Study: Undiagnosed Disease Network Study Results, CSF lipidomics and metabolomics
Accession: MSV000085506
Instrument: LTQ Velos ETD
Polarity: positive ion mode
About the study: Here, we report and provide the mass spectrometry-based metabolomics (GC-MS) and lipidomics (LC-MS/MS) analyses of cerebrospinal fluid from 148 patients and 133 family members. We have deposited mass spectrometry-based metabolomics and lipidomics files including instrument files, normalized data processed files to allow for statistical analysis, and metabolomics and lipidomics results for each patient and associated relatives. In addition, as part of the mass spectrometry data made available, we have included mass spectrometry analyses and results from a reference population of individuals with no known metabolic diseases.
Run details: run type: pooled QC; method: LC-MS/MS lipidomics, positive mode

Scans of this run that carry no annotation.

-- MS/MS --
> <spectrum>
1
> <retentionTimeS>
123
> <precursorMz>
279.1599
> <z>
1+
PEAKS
123.1165,5.7  139.0323,5.3  149.0047,25.4  165.1413,3.7  167.0643,6.8
173.1953,2.7  183.1233,2.9  201.1210,3.2  203.2048,4.7  205.0229,100.0
215.1750,3.1  217.1124,3.7  219.1099,13.5  221.1480,19.2  223.2791,2.8
233.2282,9.5  235.1585,5.2  237.2285,3.4  243.2100,13.4  247.1724,3.3
261.1714,79.9  262.2084,4.0

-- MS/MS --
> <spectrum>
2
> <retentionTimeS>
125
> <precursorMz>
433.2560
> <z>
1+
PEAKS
210.9137,8.2  213.0410,7.8  221.1362,9.2  275.0822,17.9  289.1804,9.4
303.2732,8.3  305.1274,9.5  313.0565,32.4  320.8649,29.9  322.9405,12.5
335.0741,14.7  345.1606,16.6  356.3067,9.9  359.1620,8.8  371.2234,8.1
373.1318,23.1  374.1498,7.9  375.2601,16.9  397.2664,9.7  398.1681,11.4
415.2331,100.0  416.2664,70.1

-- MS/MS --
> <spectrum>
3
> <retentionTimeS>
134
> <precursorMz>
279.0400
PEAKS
149.0467,2.1  183.0411,41.7  195.1305,3.3  197.0709,44.8  201.0411,59.6
205.1059,8.8  215.0267,75.3  219.0895,2.2  228.9707,13.7  236.1544,7.2
243.0172,22.2  246.9812,57.8  261.0023,100.0  262.0502,2.1

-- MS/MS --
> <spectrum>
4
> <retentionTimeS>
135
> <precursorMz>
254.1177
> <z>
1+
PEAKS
59.0568,100.0  194.0725,3.4  195.2471,2.6  208.1239,3.1  211.1524,2.3
226.2137,2.3  236.1346,18.6  237.1814,3.6

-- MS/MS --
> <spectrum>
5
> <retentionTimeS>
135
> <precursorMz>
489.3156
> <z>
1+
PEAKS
103.0391,100.0  103.0755,4.1  113.0600,2.3  114.0665,29.0  119.0705,2.6
121.0863,2.5  131.0708,15.4  133.0864,84.5  147.0657,17.5  163.0971,6.1
175.0971,12.9  177.1127,23.9  191.0920,5.5  207.1234,6.6  219.1237,3.3
221.1395,2.9  235.1183,5.4  473.2599,4.2

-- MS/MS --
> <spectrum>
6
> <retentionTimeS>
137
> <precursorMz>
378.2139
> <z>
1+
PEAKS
88.1199,69.0  99.1269,9.9  115.0639,8.8  196.1581,13.0  197.1531,11.2
236.7741,13.5  247.0909,14.7  274.0307,14.5  315.0780,16.8  318.2440,14.2
320.0257,15.4  332.2331,9.8  333.2144,10.8  335.1964,12.6  342.2648,11.9
343.2047,21.1  346.1393,20.9  354.9519,10.6  359.1665,8.8  360.2549,100.0
361.1633,77.1  370.3217,11.8

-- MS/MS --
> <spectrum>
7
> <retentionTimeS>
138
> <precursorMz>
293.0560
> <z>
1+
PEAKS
97.0050,95.0  101.0599,20.0  117.0103,10.1  119.0706,30.6  137.0815,5.3
147.0212,7.0  149.0367,24.4  165.0316,9.6  167.0472,24.7  177.1028,2.5
183.0421,2.6  197.0581,100.0  213.0084,2.1  215.0687,92.0  229.0031,4.1
243.0190,24.7

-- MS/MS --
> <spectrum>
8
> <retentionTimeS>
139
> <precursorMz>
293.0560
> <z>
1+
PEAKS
197.0652,37.5  215.0609,92.2  243.0439,12.4  261.0264,100.0  275.0465,53.4

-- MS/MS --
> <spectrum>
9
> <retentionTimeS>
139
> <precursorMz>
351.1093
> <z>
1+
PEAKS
165.0514,11.3  169.1825,5.6  171.1724,21.3  192.2348,13.3  209.1000,5.7
210.1444,38.4  211.1976,37.6  219.2012,7.3  239.0964,5.9  262.2834,7.9
267.2757,9.8  276.1091,5.8  290.6792,9.7  291.3367,16.0  293.0926,52.3
307.3824,5.7  308.2713,10.5  315.1685,6.1  319.2158,16.6  332.3526,33.8
333.2143,100.0  334.2149,11.4

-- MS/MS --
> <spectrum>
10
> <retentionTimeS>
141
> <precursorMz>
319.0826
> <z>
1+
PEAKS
133.0677,9.7  144.0309,6.9  157.1569,9.1  159.1857,6.5  172.1895,5.4
181.1391,7.1  203.1082,6.4  237.2961,7.9  241.0667,15.4  258.1904,7.0
259.1073,20.4  261.2959,10.3  271.9917,11.9  273.2377,9.9  276.1482,16.3
277.1506,11.7  283.2114,25.6  287.1223,16.6  291.3458,6.8  300.2361,32.8
301.2430,100.0  302.0271,50.8

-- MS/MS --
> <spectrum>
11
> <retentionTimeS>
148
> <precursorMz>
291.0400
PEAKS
159.0988,2.9  165.1096,4.0  168.2108,3.6  195.1380,2.1  213.0435,72.8
255.2516,2.5  259.0095,100.0  273.1494,7.6  274.0959,3.3

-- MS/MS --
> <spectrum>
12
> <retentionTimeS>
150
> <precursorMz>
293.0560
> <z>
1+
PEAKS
197.0244,39.2  215.0247,100.0  243.0365,11.5  260.9760,96.2  275.0470,63.5

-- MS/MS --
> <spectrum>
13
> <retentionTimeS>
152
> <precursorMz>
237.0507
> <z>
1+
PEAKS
87.1010,6.0  104.0931,8.1  113.0645,2.6  119.0423,16.0  123.0811,6.2
149.1745,2.6  162.1604,3.1  163.0836,20.4  173.0734,8.6  175.1656,3.8
177.1468,12.1  179.1848,13.4  191.1646,5.9  193.1320,3.0  205.0467,100.0
219.0724,55.7  220.1264,2.8

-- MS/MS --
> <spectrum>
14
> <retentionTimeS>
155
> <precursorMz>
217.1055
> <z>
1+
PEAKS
127.1173,5.1  129.1639,11.4  135.1716,12.8  153.1942,16.7  155.0896,95.7
157.0981,11.0  158.1461,3.4  159.1631,4.4  167.1779,3.5  171.1149,6.9
173.0942,100.0  185.1743,6.2  189.1876,7.5  199.1877,94.7  200.1681,4.6
202.2544,5.1

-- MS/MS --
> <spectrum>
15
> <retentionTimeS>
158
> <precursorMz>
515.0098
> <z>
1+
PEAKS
104.9926,33.4  186.9962,100.0  268.9997,54.2

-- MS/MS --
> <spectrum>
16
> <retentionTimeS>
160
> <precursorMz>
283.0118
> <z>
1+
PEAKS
89.0145,57.4  118.9853,5.3  123.1667,4.0  133.0772,100.0  168.9402,5.2
177.1294,87.9  195.1157,27.2  197.0913,3.9  201.0138,7.8  207.1898,5.7
208.2357,16.4  209.0804,19.8  219.1850,5.3  221.1481,10.5  222.2071,4.1
223.1040,32.9  239.0539,22.1  251.1639,19.4  265.1685,36.9  266.1974,12.7

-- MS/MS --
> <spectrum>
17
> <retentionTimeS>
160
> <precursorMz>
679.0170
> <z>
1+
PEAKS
104.9924,11.2  186.9961,46.8  268.9995,100.0

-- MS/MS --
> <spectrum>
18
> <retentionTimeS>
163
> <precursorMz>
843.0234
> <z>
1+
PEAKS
514.9925,15.0  596.9743,4.5  678.0518,8.6  679.0021,100.0  760.9221,43.4

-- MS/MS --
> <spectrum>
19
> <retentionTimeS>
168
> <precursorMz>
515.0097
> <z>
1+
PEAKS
104.9925,31.7  186.9961,100.0  268.9995,47.4

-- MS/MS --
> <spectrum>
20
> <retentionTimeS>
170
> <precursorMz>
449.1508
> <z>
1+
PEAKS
128.9539,3.1  260.9933,10.6  337.0251,51.3  367.1863,2.1  393.0879,100.0
449.1450,15.8

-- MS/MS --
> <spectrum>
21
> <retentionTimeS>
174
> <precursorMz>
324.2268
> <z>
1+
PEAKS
249.1995,100.0  292.2426,2.3  306.1696,6.0  307.1479,2.7

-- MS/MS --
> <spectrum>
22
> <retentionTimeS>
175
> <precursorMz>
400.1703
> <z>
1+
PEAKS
221.1046,4.2  269.0439,17.7  352.2291,100.0  383.2932,2.6

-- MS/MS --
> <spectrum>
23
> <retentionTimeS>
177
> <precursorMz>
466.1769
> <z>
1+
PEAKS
128.9541,39.5  161.0547,9.2  166.8231,7.5  188.0643,5.3  192.9810,6.6
196.8100,7.1  218.9830,6.1  269.9958,6.3  270.9240,5.7  291.8970,5.9
309.2046,7.2  337.0241,21.1  363.1632,6.6  393.0881,100.0

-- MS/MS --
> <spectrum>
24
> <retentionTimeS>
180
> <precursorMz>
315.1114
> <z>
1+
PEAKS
102.0919,13.8  121.0654,29.9  137.0953,12.7  146.0916,14.3  153.1284,18.0
165.0918,16.3  183.0641,23.0  187.1121,63.6  217.1232,27.6  227.1443,14.4
241.0980,22.2  255.1143,35.9  255.1588,100.0  256.1661,23.4  269.1910,44.3
273.1854,17.6  273.9709,12.8  283.0108,26.3  283.1097,33.1  287.2007,17.9
297.1528,14.0  297.1861,81.2

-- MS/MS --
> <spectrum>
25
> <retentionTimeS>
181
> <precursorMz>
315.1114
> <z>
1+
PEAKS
169.1574,7.7  187.1558,11.7  209.0926,12.7  211.2559,5.3  213.0897,8.3
217.1967,14.5  227.2070,7.8  241.1299,5.8  245.2500,6.2  251.2586,8.0
255.1482,49.1  256.2540,8.4  269.2773,29.7  271.1466,10.1  272.3098,8.5
273.1660,12.3  279.2145,16.7  283.1348,25.9  287.2177,13.8  296.2077,6.0
297.1680,100.0  298.1447,18.2

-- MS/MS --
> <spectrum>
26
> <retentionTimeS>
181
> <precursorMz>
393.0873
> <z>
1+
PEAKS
337.0432,100.0  375.2009,3.8

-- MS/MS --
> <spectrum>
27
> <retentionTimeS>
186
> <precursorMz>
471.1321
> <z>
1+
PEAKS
209.1905,12.8  267.1345,15.7  281.1424,9.2  283.2268,12.3  297.1465,10.0
311.3109,11.0  325.1921,14.8  339.1870,12.2  341.2957,20.8  359.3127,8.7
365.2920,9.6  381.3279,9.1  383.1717,29.6  397.2902,16.4  411.1667,29.5
413.2782,24.2  427.2540,12.7  435.1377,16.4  439.2681,17.0  452.2802,12.5
453.3547,100.0  454.2972,34.7

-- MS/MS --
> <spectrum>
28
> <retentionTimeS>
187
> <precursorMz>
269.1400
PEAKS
123.0809,0.5  181.0846,1.7  195.1026,0.5  197.1160,1.3  209.1179,0.5
251.1283,0.6  269.1368,100.0

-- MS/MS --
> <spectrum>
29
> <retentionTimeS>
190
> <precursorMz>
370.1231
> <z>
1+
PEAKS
156.0842,6.1  281.2511,4.6  294.1188,14.4  310.3455,4.1  311.2772,44.1
322.2083,100.0  335.2509,4.5  338.0775,38.1  351.2388,4.7  352.2692,10.3
353.2815,12.0

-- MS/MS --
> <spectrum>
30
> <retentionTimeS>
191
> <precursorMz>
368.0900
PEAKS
137.1480,2.1  152.1463,2.6  184.0924,4.8  223.1347,2.6  266.3261,3.0
279.2337,4.0  280.2010,2.1  292.2794,3.1  293.2970,2.8  305.3761,4.2
306.2180,2.1  308.3199,4.3  309.3393,4.7  310.2669,4.4  315.1499,6.7
332.3032,3.8  333.3128,16.4  335.2083,6.1  336.1408,7.4  349.3057,7.4
350.2659,25.0  351.2475,100.0
